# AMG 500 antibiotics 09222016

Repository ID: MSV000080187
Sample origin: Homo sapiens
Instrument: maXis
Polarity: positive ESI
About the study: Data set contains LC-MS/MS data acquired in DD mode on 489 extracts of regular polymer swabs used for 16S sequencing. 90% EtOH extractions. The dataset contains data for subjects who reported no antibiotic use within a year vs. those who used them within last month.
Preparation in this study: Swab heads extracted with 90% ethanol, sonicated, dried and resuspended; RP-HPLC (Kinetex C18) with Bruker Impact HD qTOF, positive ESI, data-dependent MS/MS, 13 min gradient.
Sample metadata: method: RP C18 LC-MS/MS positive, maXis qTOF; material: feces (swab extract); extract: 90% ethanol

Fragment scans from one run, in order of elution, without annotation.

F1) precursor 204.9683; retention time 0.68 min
mz 84.9586 abund 9, mz 90.9736 abund 7, mz 113.9593 abund 11, mz 114.9739 abund 10, mz 116.0687 abund 13, mz 118.0657 abund 54, mz 119.9505 abund 10, mz 136.9517 abund 10, mz 142.0670 abund 14, mz 143.0719 abund 29, mz 146.0552 abund 27, mz 146.9637 abund 7, mz 147.0610 abund 8, mz 151.0934 abund 7, mz 160.0618 abund 8, mz 162.9343 abund 7, mz 164.9910 abund 11, mz 165.0657 abund 9, mz 170.0647 abund 8, mz 181.9507 abund 19, mz 188.0716 abund 100, mz 196.9265 abund 14

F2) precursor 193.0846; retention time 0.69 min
mz 122.0568 abund 91, mz 132.0828 abund 42, mz 134.0677 abund 45, mz 134.0965 abund 77, mz 134.9763 abund 87, mz 146.0643 abund 58, mz 148.9949 abund 43, mz 149.0909 abund 64, mz 150.0959 abund 98, mz 150.9754 abund 53, mz 165.0342 abund 58, mz 165.0876 abund 30, mz 165.2160 abund 23, mz 168.9662 abund 57, mz 169.9662 abund 57, mz 182.9959 abund 100

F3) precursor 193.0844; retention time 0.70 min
mz 107.9600 abund 13, mz 108.0803 abund 23, mz 118.0705 abund 24, mz 118.9382 abund 30, mz 123.9618 abund 15, mz 125.9665 abund 25, mz 129.9979 abund 26, mz 134.0570 abund 34, mz 135.0434 abund 17, mz 146.0614 abund 20, mz 149.0822 abund 31, mz 150.0941 abund 63, mz 151.0994 abund 45, mz 163.9479 abund 23, mz 168.9247 abund 8, mz 170.9718 abund 17, mz 183.0158 abund 20, mz 193.0833 abund 100

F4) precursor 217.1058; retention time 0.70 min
mz 79.0553 abund 13, mz 85.1013 abund 9, mz 87.9564 abund 10, mz 95.0810 abund 7, mz 101.0704 abund 10, mz 113.0371 abund 11, mz 131.0004 abund 8, mz 133.9303 abund 7, mz 134.0416 abund 12, mz 134.9440 abund 12, mz 144.0797 abund 9, mz 145.0864 abund 9, mz 153.9298 abund 12, mz 171.0900 abund 11, mz 172.9769 abund 11, mz 173.1103 abund 15, mz 173.9606 abund 10, mz 177.0106 abund 7, mz 181.1312 abund 13, mz 198.9153 abund 5, mz 200.1086 abund 13, mz 200.1509 abund 8, mz 204.0213 abund 13, mz 217.1048 abund 100

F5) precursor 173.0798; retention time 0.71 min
mz 83.0879 abund 18, mz 99.0451 abund 8, mz 104.0116 abund 14, mz 109.0978 abund 13, mz 119.8744 abund 16, mz 122.0188 abund 23, mz 129.0512 abund 10, mz 131.0898 abund 12, mz 131.9303 abund 10, mz 131.9729 abund 12, mz 143.9752 abund 15, mz 144.0466 abund 25, mz 148.9787 abund 30, mz 149.9422 abund 10, mz 150.0140 abund 36, mz 150.9427 abund 10, mz 153.9472 abund 11, mz 155.9747 abund 5, mz 166.9573 abund 16, mz 173.0799 abund 100

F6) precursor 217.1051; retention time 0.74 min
mz 84.0803 abund 11, mz 144.0821 abund 25, mz 144.9796 abund 12, mz 161.0123 abund 9, mz 192.0724 abund 10, mz 202.9621 abund 10, mz 217.1050 abund 100

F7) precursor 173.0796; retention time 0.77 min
mz 85.9566 abund 16, mz 102.9717 abund 11, mz 113.9414 abund 8, mz 126.9237 abund 12, mz 127.0849 abund 13, mz 130.0979 abund 14, mz 131.9740 abund 8, mz 132.0056 abund 11, mz 149.9396 abund 17, mz 150.0119 abund 7, mz 153.9645 abund 11, mz 156.0976 abund 10, mz 158.9462 abund 4, mz 167.9501 abund 8, mz 168.0253 abund 10, mz 173.0791 abund 100

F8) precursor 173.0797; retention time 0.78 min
mz 89.0171 abund 14, mz 108.9148 abund 9, mz 109.1036 abund 12, mz 111.0806 abund 8, mz 122.0221 abund 10, mz 125.9607 abund 11, mz 126.9726 abund 9, mz 126.9977 abund 10, mz 127.0372 abund 7, mz 129.1067 abund 9, mz 131.9257 abund 14, mz 133.0310 abund 10, mz 137.9669 abund 14, mz 143.9942 abund 9, mz 146.9743 abund 11, mz 149.9438 abund 18, mz 150.0075 abund 13, mz 154.0886 abund 9, mz 155.9733 abund 10, mz 161.0138 abund 18, mz 168.9238 abund 13, mz 173.0790 abund 100

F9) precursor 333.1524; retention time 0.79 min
mz 111.8697 abund 9, mz 118.0639 abund 8, mz 137.0625 abund 13, mz 152.1532 abund 11, mz 163.8861 abund 11, mz 164.9840 abund 8, mz 165.0554 abund 8, mz 173.0802 abund 8, mz 191.0739 abund 11, mz 191.1149 abund 9, mz 192.1156 abund 11, mz 208.8855 abund 10, mz 213.1632 abund 8, mz 213.9959 abund 9, mz 222.0553 abund 11, mz 224.1173 abund 9, mz 227.2030 abund 9, mz 232.0982 abund 8, mz 240.0795 abund 10, mz 251.1028 abund 8, mz 258.8702 abund 9, mz 267.0560 abund 10, mz 270.9764 abund 8, mz 277.0474 abund 11, mz 286.8623 abund 9, mz 291.0303 abund 11, mz 308.0060 abund 11, mz 333.1559 abund 100

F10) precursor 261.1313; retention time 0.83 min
mz 84.0764 abund 8, mz 129.9684 abund 7, mz 164.9857 abund 11, mz 167.0243 abund 9, mz 168.0870 abund 11, mz 180.0721 abund 4, mz 181.9066 abund 6, mz 188.0743 abund 5, mz 202.1708 abund 4, mz 232.8812 abund 6, mz 237.9185 abund 7, mz 242.1927 abund 5, mz 245.1116 abund 11, mz 248.0027 abund 7, mz 259.1111 abund 14, mz 261.1292 abund 100

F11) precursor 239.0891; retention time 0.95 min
mz 89.0610 abund 22, mz 147.0166 abund 11, mz 155.9750 abund 29, mz 164.1198 abund 14, mz 169.9083 abund 15, mz 169.9314 abund 10, mz 176.9697 abund 13, mz 222.9455 abund 10, mz 232.9472 abund 16, mz 233.9296 abund 16, mz 239.0884 abund 100

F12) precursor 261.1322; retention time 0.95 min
mz 95.0697 abund 4, mz 138.0659 abund 8, mz 143.9891 abund 9, mz 166.9440 abund 11, mz 175.0426 abund 12, mz 180.8914 abund 10, mz 183.0309 abund 8, mz 197.9140 abund 8, mz 214.9362 abund 10, mz 227.8857 abund 5, mz 229.9223 abund 10, mz 235.1119 abund 11, mz 236.9707 abund 10, mz 237.0438 abund 7, mz 252.9447 abund 4, mz 261.1334 abund 100
